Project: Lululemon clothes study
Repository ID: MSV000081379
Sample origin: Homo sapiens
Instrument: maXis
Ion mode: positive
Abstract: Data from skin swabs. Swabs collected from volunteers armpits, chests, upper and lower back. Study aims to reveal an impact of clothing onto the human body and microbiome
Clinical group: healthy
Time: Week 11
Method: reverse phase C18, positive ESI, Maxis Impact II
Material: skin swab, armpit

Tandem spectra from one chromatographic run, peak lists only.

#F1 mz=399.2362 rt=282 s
85.026 100
110.113 91
185.074 88
251.208 88
345.270 88
121.104 86
284.190 86
323.220 86
181.097 84
141.094 79
111.096 77
135.117 77
137.075 74
331.189 74
397.247 74
180.088 70
283.244 70
362.240 70

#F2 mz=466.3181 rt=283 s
466.318 100
450.323 11
433.308 10
151.113 10
432.313 10
414.300 9
133.065 9
207.136 8
201.165 8
99.081 8
336.162 6
464.276 6
415.302 6
253.149 6
339.272 6
457.558 6
169.126 5
283.070 5

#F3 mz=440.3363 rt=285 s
440.335 100
438.318 12
144.100 11
131.108 10
94.032 7
171.097 7
426.266 7
227.125 7
188.106 6
195.063 6
425.203 6
137.135 6
219.047 6
197.080 6
263.158 5
85.029 5
201.165 5
169.123 5

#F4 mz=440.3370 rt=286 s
440.336 100
95.086 11
107.084 10
438.312 10
189.148 8
109.101 8
135.119 7
422.320 7
149.126 6
261.224 6
103.039 6
123.042 6
125.094 6
131.103 6
104.106 5
123.083 5
305.259 5
345.224 5

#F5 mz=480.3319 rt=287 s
480.333 100
163.115 9
443.327 8
265.198 6
117.073 6
330.156 6
466.349 5
461.325 5
127.107 5
130.104 5
154.067 5
275.201 5
477.258 5
99.079 4
149.132 4
231.168 4
241.166 4
119.090 4

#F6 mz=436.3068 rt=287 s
436.306 100
177.127 5
119.085 4
434.257 3
99.078 3
142.129 3
377.229 3
117.071 2
131.107 2
159.122 2
421.247 2
257.192 2
261.150 2
111.079 2
277.212 2
375.824 2
183.120 2
135.079 2

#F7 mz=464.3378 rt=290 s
464.337 100
450.328 17
157.048 13
144.087 13
321.254 11
207.189 10
430.255 9
246.136 9
414.301 9
85.037 8
147.086 8
183.098 8
219.177 8
255.204 8
345.202 8
111.048 8
119.085 8
426.280 8

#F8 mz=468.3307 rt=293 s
468.331 100
101.061 22
99.045 18
163.072 18
135.115 16
450.328 15
298.217 15
466.315 15
451.284 14
99.083 12
125.139 12
195.167 12
433.242 12
459.259 12
249.183 12
295.189 12
257.155 11
306.260 11

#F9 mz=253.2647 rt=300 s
253.263 100
212.156 11
226.074 11
159.111 10
211.173 9
235.170 9
237.184 8
125.099 7
165.077 7
167.138 7
239.170 7
179.103 6
151.145 6
208.166 6
250.136 4

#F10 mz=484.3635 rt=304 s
484.362 100
281.246 12
482.329 11
161.130 10
130.049 9
288.209 8
384.178 8
99.077 7
137.110 7
146.054 7
147.081 7
223.139 7
447.247 7
161.094 7
393.188 7
446.292 7
474.798 7
150.096 6

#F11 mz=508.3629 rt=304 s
508.362 100
505.345 11
173.130 10
97.063 9
121.107 8
93.069 7
131.089 7
186.140 7
167.114 7
352.201 7
267.159 7
340.670 7
474.291 7
491.369 7
85.030 7
117.068 7
306.205 7
145.049 6

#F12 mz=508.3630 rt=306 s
508.367 100
506.356 28
253.196 19
305.157 18
505.341 16
169.103 15
245.079 14
320.224 14
223.173 14
493.269 14
173.099 13
224.096 13
405.270 13
505.483 13
217.151 13
334.212 13
149.088 13
173.124 13

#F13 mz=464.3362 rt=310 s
464.337 100
99.082 21
462.324 17
462.284 9
143.083 7
444.252 7
95.090 7
385.276 7
413.271 7
101.071 7
119.081 7
248.143 7
276.229 7
229.078 7
234.160 7
250.215 7
410.784 7
99.039 6

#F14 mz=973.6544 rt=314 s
371.327 100
268.263 91
372.329 24
269.266 21
373.335 4
393.310 3
270.266 2

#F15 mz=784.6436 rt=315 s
414.319 100
268.266 60
415.324 52
371.330 32
372.331 21
784.644 19
393.307 16
370.291 16
269.270 15
394.313 12
782.435 12
270.278 12
358.279 9
212.216 9
227.135 9
436.673 9
505.275 9
576.947 8

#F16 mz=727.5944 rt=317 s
268.263 100
371.326 61
372.327 35
269.266 20
363.257 13
581.366 12
159.081 11
147.081 10
189.113 10
452.329 10
708.425 10
399.233 10
725.314 10
370.286 10
412.239 10
245.132 9
169.124 9
224.155 9

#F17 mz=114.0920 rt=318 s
114.093 100

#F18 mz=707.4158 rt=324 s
149.060 100
315.122 27
150.064 12
316.127 8
105.033 5
357.272 3
149.007 3
501.311 2

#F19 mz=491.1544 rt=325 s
334.096 100
475.102 28
149.060 28
105.035 17
489.327 17
178.999 13
371.082 12
335.105 11
476.114 10
488.288 10
328.051 9
389.096 9
129.054 9
403.242 8
93.063 8
107.051 7
241.148 7
387.072 7

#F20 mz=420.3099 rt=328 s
420.310 100
279.089 16
344.241 16
231.110 15
401.170 15
213.925 14
267.153 14
259.129 13
264.109 13
405.112 13
107.088 13
147.120 13
256.226 13
400.328 13
187.020 12
418.297 12
109.051 12
135.112 12

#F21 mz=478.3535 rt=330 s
478.355 100
175.146 18
168.110 13
362.729 13
419.281 12
201.126 12
361.293 12
267.209 11
284.176 11
309.173 11
460.266 11
183.080 10
303.190 10
131.082 10
199.154 10
107.084 9
149.098 9
251.189 9

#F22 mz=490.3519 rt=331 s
490.351 100
93.069 37
301.183 35
184.111 31
91.063 30
136.077 29
446.250 29
429.301 28
145.100 27
290.153 26
301.096 26
470.340 26
481.798 26
203.102 25
98.070 24
233.192 24
338.685 24
419.272 24

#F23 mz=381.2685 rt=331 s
223.193 100
85.025 95
121.098 95
217.159 90
350.727 90
363.181 83
233.201 81
125.105 76
135.117 76
190.950 76
347.301 74
123.044 71
155.987 69
163.074 69
129.065 67
255.150 64
325.237 64
377.142 64

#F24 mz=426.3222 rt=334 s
426.321 100
91.057 15
85.031 11
409.324 11
97.065 8
363.370 8
291.192 7
424.275 7
209.124 7
209.152 7
424.482 7
121.099 6
181.147 6
159.063 6
192.190 6
133.067 6
267.241 6
163.111 6

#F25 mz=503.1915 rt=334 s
149.060 100
150.068 51
293.106 44
237.153 35
395.871 35
501.284 35
233.192 33
262.126 33
467.360 32
274.118 31
286.157 31
261.186 30
407.308 30
193.092 29
263.129 29
447.812 29
501.241 29
291.100 28

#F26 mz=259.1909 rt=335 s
147.065 100
129.053 88
241.183 38
242.181 26
161.132 25
167.091 24
101.063 23
119.085 23
129.081 23
148.071 23
203.190 22
165.092 20
113.131 19
193.205 19
163.074 19
208.134 17
217.077 17
145.050 16

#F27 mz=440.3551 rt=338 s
423.331 100
173.153 64
438.324 47
424.337 44
117.092 41
115.112 38
231.197 28
252.185 22
191.172 17
207.104 17
213.079 17
346.711 14
409.151 14
425.278 14
233.176 13
191.153 13
130.052 12
183.120 12

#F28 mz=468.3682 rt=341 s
468.367 100
466.351 20
281.223 14
203.145 12
99.079 12
134.089 11
95.115 11
431.285 11
449.296 11
456.778 11
379.295 11
386.292 11
149.103 11
191.173 11
243.125 10
139.076 10
296.147 10
367.237 10

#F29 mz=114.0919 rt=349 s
114.093 100
114.061 22
114.125 18
113.063 17

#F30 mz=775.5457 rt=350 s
296.294 100
421.340 66
399.357 49
117.093 38
398.325 37
233.178 35
400.361 25
175.133 24
422.346 19
401.363 18
291.219 17
363.338 15
234.178 14
773.565 13
407.305 13
297.298 12
118.099 11
400.405 10
